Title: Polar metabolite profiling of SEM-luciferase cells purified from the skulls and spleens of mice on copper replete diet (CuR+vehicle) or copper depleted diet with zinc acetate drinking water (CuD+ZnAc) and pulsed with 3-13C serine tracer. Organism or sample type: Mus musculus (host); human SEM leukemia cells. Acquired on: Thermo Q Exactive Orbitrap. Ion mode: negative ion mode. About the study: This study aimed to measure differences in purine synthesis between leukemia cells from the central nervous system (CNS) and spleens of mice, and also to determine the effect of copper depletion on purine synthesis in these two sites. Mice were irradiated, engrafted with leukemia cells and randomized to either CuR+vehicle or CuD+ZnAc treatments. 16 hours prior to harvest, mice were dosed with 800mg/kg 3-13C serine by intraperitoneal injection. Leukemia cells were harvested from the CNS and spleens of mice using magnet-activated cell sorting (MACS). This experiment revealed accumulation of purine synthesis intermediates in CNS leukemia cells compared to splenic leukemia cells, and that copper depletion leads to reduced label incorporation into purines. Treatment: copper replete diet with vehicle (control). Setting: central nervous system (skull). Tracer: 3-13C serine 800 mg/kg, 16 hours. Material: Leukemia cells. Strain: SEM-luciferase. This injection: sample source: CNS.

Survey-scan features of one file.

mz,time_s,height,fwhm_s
718.196,527,1.1e6,10
280.037,527,9.3e5,14
855.225,527,9.0e5,7
573.149,528,3.7e6,11
397.116,528,3.6e6,11
78.959,528,2.4e6,16
690.175,528,2.2e6,17
185.970,528,2.2e6,17
550.119,528,1.4e6,22
228.065,528,1.3e6,14
152.012,528,1.3e6,19
273.093,528,1.2e6,15
183.063,528,1.1e6,23
125.007,528,8.7e5,22
152.036,528,7.6e5,27
385.127,529,1.2e6,17
359.096,529,8.6e5,17
307.075,530,2.5e6,17
535.028,530,2.3e6,24
229.960,530,1.6e6,42
365.038,530,8.8e5,21
213.018,530,8.5e5,17
278.048,530,6.9e5,9
189.004,530,5.6e5,14
163.062,530,5.5e5,8
117.008,530,4.8e5,8
401.017,531,3.2e6,16
491.130,531,2.9e6,10
412.065,531,1.4e6,15
116.072,531,1.2e6,16
749.185,531,9.7e5,9
112.052,531,8.9e5,24
307.990,531,7.1e5,26
289.030,531,7.0e5,34
293.052,531,6.6e5,9
152.990,532,2.5e6,33
267.073,532,2.5e6,11
308.063,532,1.8e6,10
330.046,532,1.6e6,9
201.022,532,1.4e6,13
343.093,532,1.1e6,14
331.051,532,6.8e5,16
315.043,532,6.2e5,17
137.041,533,3.6e6,11
507.063,533,2.3e6,17
315.098,533,2.0e6,9
297.154,533,1.6e6,30
817.120,533,1.6e6,13
212.003,533,1.4e6,32
335.063,533,1.0e6,19
127.999,533,9.7e5,13
142.051,533,9.5e5,32
259.978,533,9.3e5,35
811.141,533,9.3e5,9
301.067,533,9.1e5,8
869.193,533,7.4e5,15
488.150,533,5.8e5,7
708.107,533,5.5e5,8
862.160,535,2.8e6,11
252.022,535,2.0e6,17
718.116,535,1.6e6,13
175.044,535,1.6e6,8
533.188,535,1.0e6,9
259.047,535,5.7e5,9
357.156,536,2.5e6,13
304.079,536,1.9e6,13
835.139,536,1.7e6,13
130.051,536,1.2e6,17
355.090,536,9.2e5,8
342.001,536,6.0e5,7
86.025,536,5.0e5,16
164.072,536,5.0e5,58
76.238,536,4.7e5,10
154.004,537,2.7e6,16
503.095,537,2.4e6,14
286.051,537,2.4e6,13
260.072,537,1.6e6,18
342.558,537,1.6e6,14
114.020,537,1.6e6,14
227.962,537,1.3e6,21
203.050,537,1.3e6,16
350.074,537,1.1e6,15
349.186,537,1.0e6,9
252.028,537,9.4e5,9
169.062,537,8.1e5,21
153.946,537,8.1e5,21
157.062,537,7.7e5,11
115.040,537,6.0e5,14
254.079,537,5.6e5,17
575.079,537,4.6e5,11
76.238,537,3.5e5,7
168.013,538,4.5e6,304
159.030,538,1.7e6,43
154.006,538,1.3e6,15
105.997,538,1.2e6,13
503.106,538,1.2e6,11
453.090,538,1.1e6,13
205.529,538,1.1e6,9
261.062,538,1.1e6,33
630.071,538,8.6e5,11
345.000,538,8.6e5,11
252.525,538,8.2e5,16
196.071,538,7.6e5,10
541.012,538,6.8e5,14
135.046,538,6.5e5,13
97.041,538,6.1e5,10
153.986,538,5.8e5,13
137.036,538,5.3e5,17
226.084,539,3.3e6,16
279.000,539,1.2e6,15
804.117,539,1.0e6,10
153.067,539,9.5e5,13
214.084,539,9.4e5,11
836.144,539,8.4e5,9
76.017,539,6.5e5,14
182.094,539,5.0e5,11
426.957,540,4.1e6,22
197.057,540,3.5e6,14
258.986,540,1.7e6,34
154.994,540,1.2e6,15
160.008,540,1.2e6,14
179.047,540,1.1e6,17
197.996,540,1.1e6,23
121.041,540,1.0e6,69
689.127,540,9.3e5,14
508.056,540,8.3e5,13
125.766,540,7.3e5,14
196.062,540,7.1e5,17
326.043,540,6.0e5,9
308.982,540,5.7e5,30
229.987,540,5.5e5,31
75.010,540,5.5e5,13
353.055,540,5.0e5,18
183.007,540,4.7e5,10
100.004,540,4.6e5,13
197.912,540,4.4e5,22
858.142,541,1.8e6,7
197.978,541,1.7e6,22
530.106,541,1.3e6,23
346.103,541,1.2e6,8
270.074,541,1.0e6,10
177.041,541,9.3e5,14
205.036,541,8.7e5,11
296.023,541,8.6e5,11
318.061,541,7.0e5,9
405.069,541,4.3e5,8
503.087,543,2.8e6,13
861.063,543,2.1e6,9
446.035,543,1.9e6,16
326.189,543,1.1e6,89
459.066,543,7.9e5,14
558.067,543,7.6e5,9
171.030,543,4.1e5,23
857.066,544,3.6e6,11
354.074,544,3.2e6,11
536.064,544,1.6e6,13
178.495,544,1.1e6,14
697.056,544,1.1e6,9
200.986,544,1.0e6,26
152.996,544,6.3e5,9
526.087,544,5.9e5,7
145.051,544,5.9e5,19
96.978,544,5.9e5,22
340.044,544,5.7e5,5
540.059,544,5.3e5,10
711.001,544,5.2e5,9
198.061,544,5.2e5,9
292.088,544,4.6e5,13
393.050,545,2.2e6,32
538.061,545,1.2e6,10
566.981,545,1.2e6,10
205.160,545,7.4e5,47
174.964,545,5.2e5,30
525.013,546,2.7e6,9
529.008,546,8.9e5,10
495.082,546,7.6e5,14
385.017,546,6.5e5,10
260.024,546,6.4e5,10
365.003,546,5.4e5,9
685.081,546,5.4e5,6
123.009,546,5.0e5,40
371.021,546,4.6e5,8
233.031,546,4.3e5,23
163.062,546,4.2e5,25
144.997,546,3.6e5,17
197.980,547,1.7e6,10
334.127,547,1.6e6,13
154.063,547,9.8e5,32
374.981,547,9.5e5,11
178.993,547,7.9e5,14
130.088,547,7.3e5,18
546.101,547,7.0e5,11
709.003,547,6.8e5,7
144.031,547,6.2e5,24
352.976,547,5.4e5,10
337.043,547,5.0e5,15
707.005,547,4.8e5,5
376.977,547,4.8e5,9
229.013,548,1.8e6,15
192.989,548,1.2e6,14
249.062,548,1.1e6,21
463.099,548,7.9e5,10
162.041,548,7.3e5,9
358.995,548,6.3e5,15
276.988,548,4.4e5,9
300.041,548,3.2e5,10
659.117,549,1.4e6,13
259.985,549,1.0e6,48
392.053,549,6.2e5,24
219.052,549,5.7e5,21
231.957,549,5.3e5,23
189.041,549,5.3e5,14
236.078,549,4.2e5,10
175.019,551,2.1e6,8
509.070,551,7.2e5,10
841.119,551,5.4e5,7
827.095,551,5.0e5,14
634.157,551,5.0e5,13
245.031,551,4.7e5,15
148.034,552,4.1e6,8
780.033,552,1.5e6,11
782.030,552,8.2e5,13
547.122,552,6.8e5,14
670.170,552,6.6e5,8
511.076,552,4.7e5,9
311.063,552,4.5e5,21
333.020,552,4.2e5,10
381.046,553,2.3e6,19
495.044,553,1.4e6,10
663.135,553,1.3e6,11
197.997,553,1.2e6,19
259.023,553,1.0e6,13
123.902,553,6.7e5,31
125.047,553,6.6e5,14
116.983,553,4.8e5,29
620.022,553,4.3e5,6
240.052,553,3.0e5,13
142.999,554,3.4e6,23
598.039,554,2.5e6,10
339.201,554,2.4e6,144
930.090,554,2.3e6,11
609.089,554,2.0e6,21
305.053,554,1.1e6,34
158.926,554,7.1e5,13
525.075,554,6.6e5,11
602.056,554,6.2e5,14
236.998,554,5.2e5,15
856.097,554,4.2e5,10
173.497,555,2.3e6,15
114.056,555,2.1e6,190
679.133,555,2.0e6,16
914.136,555,1.9e6,9
499.062,555,1.5e6,13
127.999,555,1.2e6,30
186.953,555,1.2e6,15
212.508,555,1.2e6,9
172.998,555,1.2e6,11
764.091,555,1.2e6,10
349.000,555,8.8e5,13
513.089,555,6.4e5,14
345.012,555,5.9e5,6
624.040,555,4.5e5,11
106.508,555,3.9e5,9
284.268,555,3.4e5,19
448.006,556,2.8e6,13
279.940,556,2.4e6,16
347.005,556,2.2e6,14
523.078,556,1.4e6,17
529.085,556,1.3e6,14
78.958,556,1.0e6,17
640.036,556,9.8e5,14
191.010,556,9.0e5,19
164.057,556,8.2e5,23
785.126,556,4.9e5,10
232.946,556,4.7e5,9
227.202,556,3.7e5,13
199.025,556,3.6e5,8
140.983,556,3.5e5,30
312.086,556,3.2e5,8
125.900,556,3.1e5,10
152.989,557,2.8e6,81
697.143,557,1.2e6,11
295.068,557,6.9e5,44
875.039,557,6.5e5,8
740.078,557,5.0e5,8
547.094,557,4.9e5,14
129.031,557,4.2e5,27
101.026,557,4.0e5,10
551.038,557,3.8e5,9
750.065,559,2.3e6,10
218.031,559,2.1e6,52
265.057,559,1.7e6,15
280.024,559,9.4e5,14
201.018,559,6.6e5,16
425.985,559,5.7e5,9
801.121,559,5.6e5,14
199.171,559,5.0e5,32
533.068,560,2.3e6,13
374.088,560,1.0e6,32
147.036,560,9.4e5,16
173.996,560,7.1e5,7
112.041,560,6.9e5,36
256.237,560,6.1e5,25
392.097,560,5.1e5,10
641.038,560,4.1e5,9
147.020,560,4.0e5,32
209.036,560,3.7e5,10
225.041,560,3.1e5,22
73.030,561,1.8e6,19
210.029,561,1.3e6,14
217.017,561,9.4e5,19
166.044,561,8.7e5,23
637.062,561,5.7e5,9
391.090,561,4.0e5,21
145.018,561,3.9e5,13
658.045,561,3.3e5,9
409.152,561,3.2e5,7
426.057,562,3.7e6,17
152.981,562,2.2e6,16
258.039,562,2.1e6,15
365.055,562,2.1e6,13
140.036,562,6.7e5,19
314.049,562,6.4e5,13
586.994,562,5.5e5,25
103.040,562,4.7e5,18
191.091,562,3.6e5,22
425.005,563,3.1e6,14
628.060,563,1.8e6,13
789.147,563,1.2e6,13
346.048,563,1.0e6,10
275.042,563,9.6e5,52
183.007,563,8.2e5,21
297.884,563,8.1e5,34
403.064,563,6.9e5,16
599.022,563,5.7e5,7
364.058,563,5.6e5,14
319.049,563,4.7e5,11
341.064,563,3.8e5,13
538.084,563,3.7e5,15
327.035,563,2.9e5,10
425.040,564,1.5e6,15
820.089,564,1.1e6,9
147.036,564,1.1e6,15
566.115,564,9.7e5,13
129.025,564,9.1e5,23
343.030,564,8.4e5,10
427.967,564,7.7e5,19
584.125,564,6.7e5,13
213.002,564,6.2e5,23
505.068,564,5.6e5,10
137.941,564,5.3e5,77
167.989,564,3.9e5,29
147.078,564,3.2e5,19
418.045,564,2.5e5,11
479.087,564,2.4e5,8
89.025,565,4.1e6,48
253.051,565,1.9e6,11
443.015,565,1.4e6,13
423.041,565,1.3e6,10
191.029,565,1.1e6,10
379.030,565,8.6e5,9
441.052,565,7.4e5,9
116.036,565,6.1e5,60
361.041,565,5.6e5,13
422.076,565,5.0e5,9
259.042,565,4.6e5,7
377.018,565,4.5e5,17
240.052,565,4.2e5,10
98.490,565,3.6e5,13
495.082,565,3.3e5,11
187.025,565,3.2e5,14
317.112,565,3.0e5,7
361.019,567,2.8e6,10
273.039,567,2.5e6,15
119.035,567,1.8e6,36
405.031,567,9.8e5,11
197.980,567,9.2e5,17
465.067,567,5.6e5,9
86.033,567,4.5e5,21
164.012,567,3.2e5,8
483.077,567,2.5e5,6
213.982,568,4.6e6,58
83.014,568,4.6e6,26
71.014,568,3.0e6,17
168.991,568,1.6e6,10
130.999,568,1.6e6,25
494.049,568,1.4e6,14
322.046,568,1.3e6,11
306.067,568,1.2e6,9
193.036,568,8.3e5,47
207.052,568,6.8e5,49
208.047,568,6.2e5,10
337.043,568,6.2e5,18
245.031,568,4.2e5,52
251.018,568,3.6e5,9
115.077,568,2.3e5,15
201.005,569,1.5e6,29
298.071,569,1.3e6,8
769.082,569,1.1e6,6
171.042,569,9.5e5,14
